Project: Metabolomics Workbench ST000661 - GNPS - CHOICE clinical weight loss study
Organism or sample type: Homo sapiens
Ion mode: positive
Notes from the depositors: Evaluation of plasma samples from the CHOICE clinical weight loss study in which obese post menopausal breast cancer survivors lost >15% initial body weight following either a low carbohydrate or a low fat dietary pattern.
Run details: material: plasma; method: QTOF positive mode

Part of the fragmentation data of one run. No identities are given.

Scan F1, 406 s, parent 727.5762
337.274, 11
338.277, 10
390.280, 4
391.283, 6
585.521, 6
586.526, 100

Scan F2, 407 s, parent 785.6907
125.001, 2
184.074, 100
185.077, 20
186.079, 4
783.169, 2

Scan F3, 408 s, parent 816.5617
125.001, 17
166.063, 7
184.073, 85
184.852, 3
184.972, 2
185.081, 3
186.078, 3
187.082, 3
463.333, 3
506.346, 3
506.370, 4
524.360, 8
524.378, 4
526.335, 2
633.531, 3
810.601, 100

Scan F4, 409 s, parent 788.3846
125.001, 5
184.074, 100
185.077, 21
186.078, 4
785.107, 2

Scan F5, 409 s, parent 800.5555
184.075, 100
185.076, 60
186.079, 68
187.081, 7
198.086, 73
385.276, 28
416.295, 29
659.535, 59
790.583, 10

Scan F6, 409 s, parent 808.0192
184.074, 100
185.078, 13
786.609, 67
787.608, 69

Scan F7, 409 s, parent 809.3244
125.003, 4
146.982, 5
166.063, 3
184.073, 100
185.078, 3
625.506, 21
626.520, 10
749.515, 29
750.502, 2
750.534, 6
786.606, 4
789.609, 9
791.650, 4

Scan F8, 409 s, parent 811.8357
86.099, 4
125.001, 10
184.074, 100
184.856, 6
184.970, 2
185.076, 36
524.370, 2
525.374, 3
809.031, 16

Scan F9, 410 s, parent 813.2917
86.099, 3
125.000, 9
166.064, 2
184.074, 100
185.076, 33
186.077, 9
502.335, 4
810.014, 3
811.598, 41

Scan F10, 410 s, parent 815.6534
125.001, 3
184.073, 100
185.076, 33
186.078, 37
187.081, 9
674.524, 10
759.566, 32
759.603, 8
812.990, 8

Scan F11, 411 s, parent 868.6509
184.074, 13
502.322, 2
810.598, 100
868.658, 8

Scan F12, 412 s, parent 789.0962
86.099, 2
125.001, 5
184.074, 100
185.077, 27
186.078, 10
786.103, 4

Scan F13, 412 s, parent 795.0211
125.000, 4
184.073, 100
652.540, 4
653.540, 45
786.600, 10

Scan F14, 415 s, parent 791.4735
184.075, 34
185.078, 9
185.096, 5
186.080, 18
187.085, 8
267.272, 5
606.555, 93
606.597, 17
628.547, 23
649.523, 12
650.516, 100
650.568, 4
732.510, 31
747.498, 11
748.504, 54
748.549, 4

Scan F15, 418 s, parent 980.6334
184.073, 11
786.598, 100
980.624, 25

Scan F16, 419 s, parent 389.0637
116.968, 31
134.979, 5
152.987, 3
195.036, 100
198.111, 2
329.006, 4
371.055, 17
389.061, 6

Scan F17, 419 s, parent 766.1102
184.074, 38
267.277, 6
306.275, 11
580.532, 12
580.554, 5
603.535, 100

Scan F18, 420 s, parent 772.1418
125.001, 3
184.073, 100
185.079, 3
203.177, 3
341.301, 12
627.528, 28
627.557, 5
630.547, 10
753.622, 3
769.195, 4
769.213, 3

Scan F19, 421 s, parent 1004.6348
184.073, 16
649.514, 2
810.598, 100
810.651, 6
812.604, 3
812.621, 14
1004.626, 30

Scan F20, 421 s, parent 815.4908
125.001, 6
184.074, 100
185.076, 29
186.078, 16
506.361, 3
524.371, 5
812.614, 41

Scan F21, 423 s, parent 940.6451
184.074, 10
746.603, 100

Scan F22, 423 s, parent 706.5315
171.117, 6
199.150, 13
269.228, 5
361.273, 99
363.298, 6
385.278, 74
671.502, 59
689.514, 100

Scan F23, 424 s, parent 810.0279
86.098, 4
124.999, 4
184.073, 100
185.079, 3
626.538, 7
750.506, 9
791.653, 15

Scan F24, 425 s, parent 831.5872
86.098, 1
125.004, 1
146.984, 1
184.073, 19
185.073, 2
185.084, 1
186.080, 2
198.089, 1
467.375, 1
528.362, 5
648.496, 1
648.553, 2
690.555, 1
760.609, 3
771.511, 1
772.501, 3
772.538, 4
772.595, 10
773.618, 12
773.642, 6
829.045, 3
831.591, 100

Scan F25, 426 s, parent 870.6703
184.074, 15
812.612, 100

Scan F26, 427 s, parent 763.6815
86.098, 2
125.000, 5
184.073, 100
185.076, 33
761.181, 12

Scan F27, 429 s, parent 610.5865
59.064, 25
59.088, 2
264.272, 2
310.242, 1
311.261, 5
311.284, 4
312.261, 20
313.260, 4
337.265, 15
338.278, 12
339.288, 4
369.349, 1
534.519, 8
574.500, 2
575.496, 36
593.498, 5
610.586, 100

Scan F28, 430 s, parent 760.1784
125.002, 6
184.074, 100
741.628, 4
742.623, 2
757.234, 4

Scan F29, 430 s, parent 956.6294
184.074, 12
762.600, 100
956.631, 25

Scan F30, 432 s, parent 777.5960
184.073, 4
294.318, 4
307.301, 3
308.302, 3
385.274, 84
386.276, 100
392.291, 46
393.296, 35
466.327, 2
467.330, 3
508.279, 5
509.286, 4
635.538, 3
636.539, 38
759.553, 8
